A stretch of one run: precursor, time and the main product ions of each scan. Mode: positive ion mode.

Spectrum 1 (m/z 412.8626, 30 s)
80.9485  26
82.9454  20
89.0603  5
90.9772  11
107.9669  5
133.0863  6
164.9213  3
170.9574  4
171.0054  13
189.0159  26
214.9175  5
232.9279  83
234.9615  9
250.9388  100
255.9443  15
264.9548  4
268.9482  5
273.9553  10
282.9050  5
300.9162  10
301.1411  53
302.1444  4
327.0777  11
328.0816  26
370.1274  4

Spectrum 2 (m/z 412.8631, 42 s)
68.0297  14
68.0338  37
80.9485  35
82.9456  24
89.0604  11
90.9773  20
98.1068  19
98.9200  4
107.9670  4
123.1177  4
164.9207  5
170.9573  5
171.0053  18
189.0165  32
232.9284  83
234.9610  6
250.9392  100
255.9445  16
264.9540  3
273.9546  18
282.9052  7
300.9155  7
301.1409  58
302.1470  3
327.0766  12
328.0818  35
358.8710  3
370.1298  5

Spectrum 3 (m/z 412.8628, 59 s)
73.0293  4
80.9484  29
82.9455  11
85.0654  4
85.1017  4
89.0604  6
90.9771  13
98.1043  4
107.9671  10
147.0654  3
170.9582  6
171.0052  13
189.0160  32
222.9448  4
232.9282  77
234.9616  6
250.9389  100
255.9442  13
273.9551  13
282.9043  5
300.9167  5
301.1411  55
327.0770  6
328.0806  30
370.1257  6

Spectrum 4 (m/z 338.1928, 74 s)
80.9485  3
82.9456  3
102.0918  5
128.1072  4
155.0317  5
164.9307  7
184.1699  100
185.1733  10
193.0587  6
244.8710  3
293.1223  9
321.1168  8
338.1924  5

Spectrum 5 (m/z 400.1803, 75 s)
80.9485  100
90.9772  24
148.9346  3
158.9643  4
164.9310  9
168.9637  4
196.8651  6
206.8941  15
216.9230  15
244.8708  5
283.0699  25
400.1810  29

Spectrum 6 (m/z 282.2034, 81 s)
164.9311  11
184.1334  4
250.1780  100
251.1813  13
282.2015  8

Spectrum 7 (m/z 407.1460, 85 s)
80.9485  8
82.9454  4
102.0917  5
123.1172  3
244.8704  7
360.3236  100
361.3267  27
407.1470  42

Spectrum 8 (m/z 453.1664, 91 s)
68.9574  14
98.1060  4
111.9727  2
152.1606  2
334.0486  3
453.1676  100

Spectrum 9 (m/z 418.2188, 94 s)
119.0858  100
120.0891  67
121.0925  17

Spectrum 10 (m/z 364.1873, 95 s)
80.0269  3
80.9484  4
120.0577  100
121.0611  4
123.1171  19
132.1020  3
145.0496  4
146.0731  3
164.9315  4
256.2632  3
257.2670  12
288.8603  9
300.2900  4
301.2930  37
302.2955  5

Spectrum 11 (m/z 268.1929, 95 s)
80.9485  16
85.1017  4
120.0579  3
123.1170  4
164.9318  3
166.0652  21
183.0918  95
184.0988  36
185.1075  13
211.1230  100
212.1262  14
253.1699  13
268.1917  51

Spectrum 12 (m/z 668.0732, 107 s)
98.1055  4
121.0161  10
142.0412  4
156.0443  39
158.0602  8
166.0246  4
240.9827  4
241.9665  13
282.0920  4
363.0002  4
374.9949  4
377.0106  23
378.0158  6
379.0008  5
391.9962  13
393.0027  13
395.0172  4
398.0223  4
400.0269  9
408.9997  100
410.0018  21
413.0302  17
504.0668  6
516.0518  27
517.0543  6
520.0608  7
534.0626  24
535.0641  8

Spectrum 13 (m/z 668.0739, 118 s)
51.9409  5
121.0163  10
138.0187  4
142.0415  5
156.0295  5
156.0446  29
158.0602  10
166.0247  4
186.0550  6
229.9672  5
241.9667  13
293.0796  17
362.9996  4
377.0117  16
378.0127  5
393.0048  12
395.0169  4
398.0186  5
400.0270  12
409.0000  100
410.0021  20
413.0315  18
516.0525  29
517.0532  6
520.0583  6
529.0355  4
534.0627  27
535.0666  8

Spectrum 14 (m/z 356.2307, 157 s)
57.0707  4
90.9772  4
91.0580  8
95.0861  4
121.0651  20
177.1277  94
178.1310  14
191.1069  100
192.1103  14
278.8870  5
296.2951  14
296.8977  4
299.1642  9
328.8635  11

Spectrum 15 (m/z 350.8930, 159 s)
57.0707  4
72.0816  14
81.0707  4
90.9772  100
95.0859  4
102.0919  4
107.9672  9
123.1173  5
133.1042  3
165.1275  6
171.1197  4
232.9271  4
250.9384  5
267.1747  5
307.2645  5
330.8683  3

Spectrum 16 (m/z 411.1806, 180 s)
111.0443  5
133.0649  100
134.0682  7
250.9386  3
255.2320  10
272.2583  5
312.2897  28
327.0779  9

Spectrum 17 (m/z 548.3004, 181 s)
119.0857  100
120.0892  6
133.0650  14
263.1276  8

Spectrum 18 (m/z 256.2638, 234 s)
81.0705  2
84.9603  13
95.0859  3
97.1017  2
98.9845  2
102.9705  5
104.1071  3
109.1014  2
116.1073  2
120.9811  7
123.1170  2
138.9915  2
158.9280  2
176.9385  13
186.9227  4
194.9491  11
199.9542  2
204.9335  29
214.9171  4
222.9438  28
227.9491  5
232.9281  43
245.9597  4
250.9388  54
251.9442  3
256.2635  100

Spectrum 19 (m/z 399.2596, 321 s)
161.0296  100
162.0309  11
179.0403  13
202.0561  5
313.2736  4
333.2483  5
399.2597  3

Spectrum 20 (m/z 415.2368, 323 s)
119.0858  3
149.0123  5
178.0199  4
295.1940  12
313.2052  100
314.2086  13
331.2157  61
332.2195  8
336.2209  5
354.2309  4

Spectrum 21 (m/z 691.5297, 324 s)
76.9491  2
80.9486  1
89.0603  1
90.9775  1
98.1055  1
133.0860  1
184.0740  2
280.8976  1
295.2021  1
378.2671  2
379.2636  9
380.2674  1
413.3083  1
435.2906  2
452.3018  3
453.3003  13
454.3012  3
573.4892  1
691.5302  100

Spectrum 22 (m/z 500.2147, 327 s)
80.9486  6
90.9771  5
97.0266  7
105.0702  5
236.1496  16
260.9591  7
278.9710  4
313.2046  7
331.2165  3
353.2663  15
423.1740  5
425.1506  35
426.1543  9
441.1830  8
443.1632  100
444.1667  23
445.1674  3
453.1845  9
454.1906  3
466.1790  16
467.1835  5
471.1913  4
482.3870  3
485.2138  5

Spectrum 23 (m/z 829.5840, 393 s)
80.9484  7
89.0602  10
90.9772  4
103.0394  5
219.1742  100
220.1771  13

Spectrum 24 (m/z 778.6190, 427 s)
86.0970  6
91.0579  35
114.0738  7
144.1019  18
167.0558  14
184.0735  100
185.0769  15
223.0636  11
236.1493  70
285.0098  11
286.0093  6
299.0617  21
300.0623  13
301.0597  8
355.0697  15
356.0698  10
357.0684  10
359.0280  17
360.0281  10
361.0269  8
482.3840  29
483.3857  8
496.3632  25
500.3943  66
501.3976  15
514.3735  76
515.3776  17
778.6194  83

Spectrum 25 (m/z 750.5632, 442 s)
69.0343  2
84.0815  2
86.0973  2
102.0917  2
123.1172  5
130.0864  3
184.0736  48
185.0775  2
187.0715  2
202.1072  2
283.2632  3
340.3211  16
368.3542  2
377.2674  2
750.5632  100

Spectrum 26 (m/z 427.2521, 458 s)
81.0705  6
139.1118  9
197.0118  22
198.9912  9
203.1279  18
213.0066  32
214.9859  29
217.0017  6
229.0016  100
230.0016  12
230.9816  6
231.0175  9
232.9965  39
247.0122  70
248.0123  10
248.9914  17
265.0744  45
266.0756  7
279.0899  18
281.0692  45
282.0699  7
295.0848  15
297.0642  43
298.0652  7
299.0800  5
315.0746  14
347.1527  6
427.2517  50

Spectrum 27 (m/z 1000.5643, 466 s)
73.0475  24
91.0580  59
119.0858  100
120.0892  5
133.0650  8
135.0806  5
149.0449  4
167.0556  25
223.0638  11
225.0428  11
239.0950  7
268.9782  9
285.0098  46
286.0102  17
287.0079  9
299.0618  41
300.0623  17
301.0595  9
323.0620  6
355.0700  44
356.0707  24
357.0683  15
359.0285  52
360.0288  27
361.0264  17
405.1405  13
427.2515  15
487.2191  7

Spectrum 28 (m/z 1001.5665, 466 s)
73.0475  11
91.0581  36
111.0444  4
119.0858  100
120.0891  8
133.0650  8
135.0806  6
167.0556  15
223.0638  6
225.0427  6
268.9783  5
285.0097  22
286.0100  9
287.0077  9
299.0618  22
300.0624  10
301.0594  9
323.0618  6
355.0700  21
356.0705  12
357.0679  14
359.0284  25
360.0288  14
361.0263  16
405.1402  11
427.2518  12
428.2536  5
487.2181  5

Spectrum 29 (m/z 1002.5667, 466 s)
73.0475  5
91.0581  36
114.0737  5
119.0858  100
120.0891  17
133.0649  7
135.0806  6
167.0556  14
223.0636  5
225.0427  5
285.0096  14
286.0099  8
287.0077  9
299.0616  17
300.0623  10
301.0593  10
355.0700  13
356.0706  12
357.0681  14
358.0685  6
359.0281  17
360.0287  14
361.0263  17
362.0266  7
405.1400  6
406.1415  6
427.2516  7
428.2536  8

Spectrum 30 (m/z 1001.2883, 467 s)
73.0475  16
91.0581  46
119.0858  100
120.0891  8
133.0649  7
135.0806  6
167.0556  21
223.0637  8
225.0427  9
239.0948  5
268.9779  7
285.0098  32
286.0100  14
287.0076  12
299.0617  30
300.0623  13
301.0594  12
323.0613  6
355.0700  29
356.0705  19
357.0679  18
359.0284  35
360.0290  20
361.0264  22
405.1402  11
427.2517  12
428.2537  5
487.2184  6

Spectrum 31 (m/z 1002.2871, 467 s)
73.0475  6
91.0580  50
114.0737  7
119.0858  100
120.0891  17
133.0649  7
167.0555  17
223.0636  7
225.0427  7
285.0096  18
286.0100  10
287.0078  10
299.0616  21
300.0621  13
301.0591  14
303.0206  8
355.0699  18
356.0705  15
357.0679  18
358.0684  7
359.0282  23
360.0287  18
361.0262  22
362.0267  9
405.1403  6
406.1415  6
427.2516  7
428.2536  7

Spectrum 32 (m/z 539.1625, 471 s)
73.0476  9
91.0580  35
93.0550  4
149.0450  12
167.0556  66
168.0559  19
169.0521  21
223.0632  5
239.0951  12
240.0956  6
241.0918  7
256.2635  37
283.0506  4
283.2633  61
284.2950  76
299.0619  68
300.0623  47
301.0594  100
302.0599  19
302.3055  4
311.2947  26
344.9751  8
345.9769  9
346.9745  24
347.9743  7
359.0279  4
361.0266  14
417.0352  9

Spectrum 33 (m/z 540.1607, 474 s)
60.0599  3
88.0762  5
91.0581  5
102.0917  5
167.0558  12
168.0561  4
169.0522  5
256.2636  61
257.2668  7
274.2740  4
283.2634  83
284.2666  10
284.2949  100
285.2984  13
299.0617  8
300.0626  12
301.0597  17
302.0605  12
302.3055  5
311.2945  43
312.2973  6
347.9743  3

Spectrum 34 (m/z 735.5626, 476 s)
86.0970  7
184.0736  100
185.0772  27
186.0780  15
236.1493  5
472.3637  3
500.3947  6

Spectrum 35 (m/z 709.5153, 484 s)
55.0296  7
116.0710  5
144.1020  6
236.1493  25
366.3004  7
367.3029  8
439.2034  21
440.2064  5
454.3526  12
456.3687  11
472.3636  31
474.3790  20
495.2661  100
496.2696  36
497.2733  5
551.3290  45
552.3322  18
607.3925  7
608.3922  4

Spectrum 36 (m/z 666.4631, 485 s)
57.0707  4
383.1406  3
384.1442  8
385.1465  6
439.2029  9
440.2067  35
441.2096  37
442.2124  5
495.2660  12
496.2693  66
497.2725  100
498.2753  15
552.3317  6
553.3351  15

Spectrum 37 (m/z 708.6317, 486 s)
55.0294  7
366.3009  4
439.2034  17
440.2061  3
495.2659  100
496.2695  23
551.3289  46
552.3315  12
607.3914  8
608.3969  4

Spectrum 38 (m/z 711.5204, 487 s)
98.1065  4
144.1021  7
236.1491  31
237.1518  4
439.2037  6
440.2068  17
441.2090  14
454.3523  13
455.3561  4
456.3679  11
457.3731  3
472.3635  28
473.3670  7
474.3783  22
475.3829  6
495.2655  16
496.2692  74
497.2724  100
498.2759  13
551.3318  4
552.3317  24
553.3350  49
554.3380  8
609.3992  10

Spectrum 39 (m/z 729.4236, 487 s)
98.1068  4
104.1074  17
132.1019  3
184.0735  25
197.0117  5
213.0064  8
214.9861  4
229.0015  23
237.0978  7
247.0120  11
265.0742  15
279.0897  13
281.0692  13
295.0847  11
297.0637  14
303.1803  17
315.0752  5
323.0613  4
347.1522  6
363.1461  4
405.1401  6
427.2515  100
428.2531  25

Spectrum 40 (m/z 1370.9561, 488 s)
439.2032  6
495.2660  82
496.2690  15
551.3286  100
552.3320  22
607.3911  54
608.3945  14
663.4534  12
664.4570  3

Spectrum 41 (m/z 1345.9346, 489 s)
439.2029  11
440.2062  10
441.2092  3
495.2655  82
496.2686  96
497.2717  38
498.2748  4
551.3281  69
552.3312  100
553.3342  47
554.3372  7
607.3903  26
608.3937  46
609.3965  26
610.3996  4
663.4527  4
664.4561  8
665.4596  5

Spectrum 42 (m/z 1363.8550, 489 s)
701.4094  100
702.4128  48
703.4136  12

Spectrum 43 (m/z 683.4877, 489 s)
118.0501  15
439.2052  4
440.2067  17
441.2110  16
495.2643  15
496.2691  61
497.1999  3
497.2727  100
498.2748  15
552.3287  14
553.3347  46
554.3388  5
609.3940  9

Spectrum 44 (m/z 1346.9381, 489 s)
495.2657  7
496.2691  11
497.2724  7
551.3285  5
552.3319  11
553.3350  8
608.3943  5
609.3974  4
685.4354  100

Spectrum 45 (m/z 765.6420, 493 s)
86.0970  4
102.1281  8
144.1020  17
162.1125  5
184.0735  26
185.0771  11
186.0779  13
187.0814  3
236.1493  70
237.1526  7
482.3842  46
483.3878  15
500.3947  100
501.3981  34
502.4014  5
765.6461  26

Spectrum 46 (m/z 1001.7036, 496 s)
77.0528  4
146.9818  6
165.1273  3
291.2317  14
347.2191  100
347.2545  3
348.2225  14
387.2499  5
665.4739  3
693.4699  72
694.4734  23
1001.7042  38

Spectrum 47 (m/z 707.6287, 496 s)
55.0300  5
60.0815  3
70.0659  5
86.0605  5
86.0971  3
115.0869  4
116.0708  12
184.0734  65
185.0768  5
366.3002  34
367.3051  5
425.3735  8
439.2038  16
495.2658  100
496.2695  7
551.3286  50
552.3303  5
607.3904  10
707.6293  17

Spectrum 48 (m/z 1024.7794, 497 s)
99.0809  5
109.0651  4
146.9818  5
165.1275  29
177.1276  3
191.1433  5
235.1693  7
251.1640  5
261.2215  14
289.2162  52
290.2197  7
291.2318  100
292.2352  12
307.2267  43
308.2304  5
329.2473  4
347.2580  14

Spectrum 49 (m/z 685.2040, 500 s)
73.0475  30
91.0580  64
149.0450  9
167.0556  41
168.0552  4
221.0845  5
223.0639  5
225.0431  31
226.0433  5
227.0219  5
239.0951  44
240.0960  8
268.9785  5
285.0098  26
286.0099  6
299.0619  20
300.0618  5
341.0173  5
342.9959  6
355.0703  19
356.0711  7
359.0286  100
360.0291  33
361.0267  13
418.9957  7
419.9958  3
429.0897  4

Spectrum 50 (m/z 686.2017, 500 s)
73.0475  39
91.0579  100
92.0566  7
149.0449  12
167.0556  59
168.0560  12
221.0844  7
225.0430  38
226.0432  15
227.0219  7
227.0409  6
239.0950  53
240.0958  24
241.0923  10
285.0098  27
286.0101  16
287.0081  8
299.0619  24
300.0626  13
301.0595  8
355.0700  18
356.0706  18
357.0680  12
359.0285  93
360.0289  87
361.0265  52
362.0273  7
419.9953  6

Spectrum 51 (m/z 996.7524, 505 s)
99.0809  5
109.0652  4
165.1276  25
191.1433  7
221.1536  8
235.1695  7
261.2216  11
289.2164  57
290.2199  9
291.2319  100
292.2354  15
307.2269  18
308.2302  3
329.2474  3
345.2427  4
347.2582  10

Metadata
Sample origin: Mus musculus
Acquired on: Q Exactive Plus
Study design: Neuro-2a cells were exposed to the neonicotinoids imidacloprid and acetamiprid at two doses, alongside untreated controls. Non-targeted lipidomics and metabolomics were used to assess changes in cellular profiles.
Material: cells
Strain: Neuro-2a
Treatment: untreated control
Dose: 0
Data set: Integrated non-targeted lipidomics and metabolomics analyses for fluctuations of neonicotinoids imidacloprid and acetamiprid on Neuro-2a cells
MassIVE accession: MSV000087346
